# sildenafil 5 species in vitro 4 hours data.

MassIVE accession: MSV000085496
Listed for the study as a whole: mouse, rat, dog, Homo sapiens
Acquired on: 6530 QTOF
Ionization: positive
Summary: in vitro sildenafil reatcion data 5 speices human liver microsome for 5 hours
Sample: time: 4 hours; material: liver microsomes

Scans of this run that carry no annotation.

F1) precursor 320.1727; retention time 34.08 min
**Dominant (> 50 %)** 100.0482, 105.0707, 131.0833, 145.0984
**Major (15–50 %)** 103.0564, 106.0743, 107.0863, 115.0761, 129.0672, 193.0894

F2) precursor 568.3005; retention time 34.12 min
**Dominant (> 50 %)** 100.0484
**Major (15–50 %)** 101.0535, 325.1259
**Trace (≤ 4 %)** 155.0857

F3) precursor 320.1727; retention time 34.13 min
**Dominant (> 50 %)** 100.0493, 145.0998
**Major (15–50 %)** 105.0683, 106.0738, 119.0872, 130.0773, 133.0967, 155.0835, 173.0981, 218.1452

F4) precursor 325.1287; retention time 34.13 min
**Dominant (> 50 %)** 105.0682, 115.0542, 129.0708
**Major (15–50 %)** 107.0857, 117.0696, 131.0864, 141.0692, 145.0987, 155.0863, 207.0193

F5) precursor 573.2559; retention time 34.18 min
**Dominant (> 50 %)** 573.2555
**Major (15–50 %)** 343.1397
**Minor (4–15 %)** 271.1166, 501.2294, 502.2376
**Trace (≤ 4 %)** 115.0767, 325.1277, 344.1444, 345.1459, 485.2004

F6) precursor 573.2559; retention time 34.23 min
**Dominant (> 50 %)** 573.2565
**Major (15–50 %)** 343.1386
**Minor (4–15 %)** 344.1382, 501.2324
**Trace (≤ 4 %)** 253.1076, 271.1167, 289.1391, 325.1291, 485.2068, 502.2409

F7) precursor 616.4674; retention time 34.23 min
**Dominant (> 50 %)** 117.0920
**Major (15–50 %)** 115.0752
**Minor (4–15 %)** 101.0596, 109.1023, 125.0925, 133.1021, 171.1039, 175.1344, 325.1330, 389.2459

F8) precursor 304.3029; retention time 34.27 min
**Dominant (> 50 %)** 212.2381
**Major (15–50 %)** 213.2420
**Minor (4–15 %)** 101.0584, 105.0690, 107.0475, 120.0813, 157.0617, 174.9540, 175.1186, 200.1501

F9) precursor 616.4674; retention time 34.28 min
**Dominant (> 50 %)** 117.0906
**Major (15–50 %)** 115.0758
**Minor (4–15 %)** 101.0949, 105.0690, 113.0550, 119.0950, 123.0799, 125.0953, 157.1063, 175.1336

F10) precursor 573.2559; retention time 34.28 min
**Dominant (> 50 %)** 573.2543
**Major (15–50 %)** 343.1368
**Minor (4–15 %)** 271.1168, 344.1428, 501.2383, 502.2422
**Trace (≤ 4 %)** 109.1019, 115.0737, 253.1030, 325.1245

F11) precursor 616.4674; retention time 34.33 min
**Dominant (> 50 %)** 117.0908
**Major (15–50 %)** 107.0872, 115.0763
**Minor (4–15 %)** 100.0475, 100.0784, 113.0575, 118.0975, 175.1336, 211.1458, 221.0892

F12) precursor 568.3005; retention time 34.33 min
**Dominant (> 50 %)** 100.0484
**Minor (4–15 %)** 101.0512, 105.0707, 107.0864, 133.1024, 185.0907, 223.0982, 325.1273, 396.2546
**Trace (≤ 4 %)** 252.1018

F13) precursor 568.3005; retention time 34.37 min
**Dominant (> 50 %)** 100.0488
**Major (15–50 %)** 101.0535, 105.0709, 325.1274
**Minor (4–15 %)** 121.0655, 125.0590, 143.0750, 173.1363, 187.1044, 266.1747

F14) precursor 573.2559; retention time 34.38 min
**Dominant (> 50 %)** 573.2546
**Major (15–50 %)** 343.1382
**Minor (4–15 %)** 271.1146, 344.1447, 485.2009, 501.2336, 502.2468
**Trace (≤ 4 %)** 101.0596, 253.1104, 325.1273

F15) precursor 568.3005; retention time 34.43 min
**Dominant (> 50 %)** 100.0478
**Major (15–50 %)** 105.0698
**Minor (4–15 %)** 101.0556, 121.0661, 131.0792, 133.0844, 147.0782, 245.1232, 325.1312, 326.1221

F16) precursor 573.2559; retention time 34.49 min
**Dominant (> 50 %)** 573.2564
**Major (15–50 %)** 343.1396
**Minor (4–15 %)** 291.1096, 344.1405, 501.2312
**Trace (≤ 4 %)** 109.0998, 271.1141, 485.1888, 502.2366, 503.3173

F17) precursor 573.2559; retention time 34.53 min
**Dominant (> 50 %)** 573.2562
**Major (15–50 %)** 343.1396
**Minor (4–15 %)** 271.1157, 344.1423, 501.2357, 502.2404
**Trace (≤ 4 %)** 115.0737, 123.0404, 325.1283, 326.1277

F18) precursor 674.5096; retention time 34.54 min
**Dominant (> 50 %)** 117.0919
**Major (15–50 %)** 115.0746
**Minor (4–15 %)** 118.0962, 133.0839, 149.0972, 159.1355, 175.1322
**Trace (≤ 4 %)** 183.0549, 339.1536, 452.0207

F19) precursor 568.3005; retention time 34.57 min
**Dominant (> 50 %)** 100.0474
**Major (15–50 %)** 115.0775
**Minor (4–15 %)** 101.0523, 105.0697, 107.0865, 117.0820, 121.0661, 143.0704, 150.0219, 325.1215

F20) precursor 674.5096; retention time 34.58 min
**Dominant (> 50 %)** 117.0918
**Major (15–50 %)** 115.0757
**Minor (4–15 %)** 175.1270, 227.1421, 279.1972, 325.1221
**Trace (≤ 4 %)** 107.0852, 118.0943, 149.0615, 302.1823

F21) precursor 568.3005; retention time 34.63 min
**Dominant (> 50 %)** 100.0483
**Major (15–50 %)** 101.0572
**Minor (4–15 %)** 102.0712, 105.0685, 109.1037, 115.0794, 117.0555, 133.0871, 161.0921, 325.1270

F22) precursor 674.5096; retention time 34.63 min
**Dominant (> 50 %)** 117.0911
**Major (15–50 %)** 115.0743, 175.1333
**Minor (4–15 %)** 100.0871, 107.0875, 113.0942, 123.0790, 133.0885, 199.1024, 295.2027

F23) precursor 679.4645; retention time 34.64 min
**Dominant (> 50 %)** 679.4631
**Trace (≤ 4 %)** 101.0574, 115.0866, 123.0798, 131.0715, 181.0758, 184.0678, 325.1333, 639.3880, 651.4853

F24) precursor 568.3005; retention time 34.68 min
**Dominant (> 50 %)** 100.0484
**Minor (4–15 %)** 101.0588, 103.0574, 113.0643, 117.0855, 143.0742, 171.0762, 187.1113, 325.1234, 335.2102

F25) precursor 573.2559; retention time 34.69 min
**Dominant (> 50 %)** 573.2551
**Major (15–50 %)** 343.1372
**Minor (4–15 %)** 344.1413, 501.2310
**Trace (≤ 4 %)** 253.1052, 271.1106, 325.1273, 345.1400, 485.1994, 502.2387

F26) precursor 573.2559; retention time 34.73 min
**Dominant (> 50 %)** 573.2551
**Major (15–50 %)** 343.1383, 501.2307
**Minor (4–15 %)** 344.1426, 502.2350
**Trace (≤ 4 %)** 113.0592, 271.1255, 325.1305, 485.2108, 503.2450

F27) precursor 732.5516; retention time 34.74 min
**Dominant (> 50 %)** 117.0916, 184.0751
**Major (15–50 %)** 115.0760
**Minor (4–15 %)** 118.0951, 125.0016, 133.0976, 175.1341, 223.1032, 325.1286
**Trace (≤ 4 %)** 185.0778

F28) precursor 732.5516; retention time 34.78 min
**Dominant (> 50 %)** 117.0912, 184.0729
**Major (15–50 %)** 175.1320
**Minor (4–15 %)** 101.0974, 115.0760, 116.0770, 118.0940, 153.0499, 185.0807, 325.1281

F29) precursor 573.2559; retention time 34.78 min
**Dominant (> 50 %)** 573.2541
**Major (15–50 %)** 343.1384, 501.2377
**Minor (4–15 %)** 271.1182, 344.1421, 502.2414
**Trace (≤ 4 %)** 253.1125, 289.1259, 457.1974, 503.2251

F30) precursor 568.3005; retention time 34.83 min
**Dominant (> 50 %)** 100.0494
**Major (15–50 %)** 101.0547
**Minor (4–15 %)** 107.0845, 133.0976, 143.0729, 155.0580, 215.1366, 223.1424, 325.1283, 441.2074
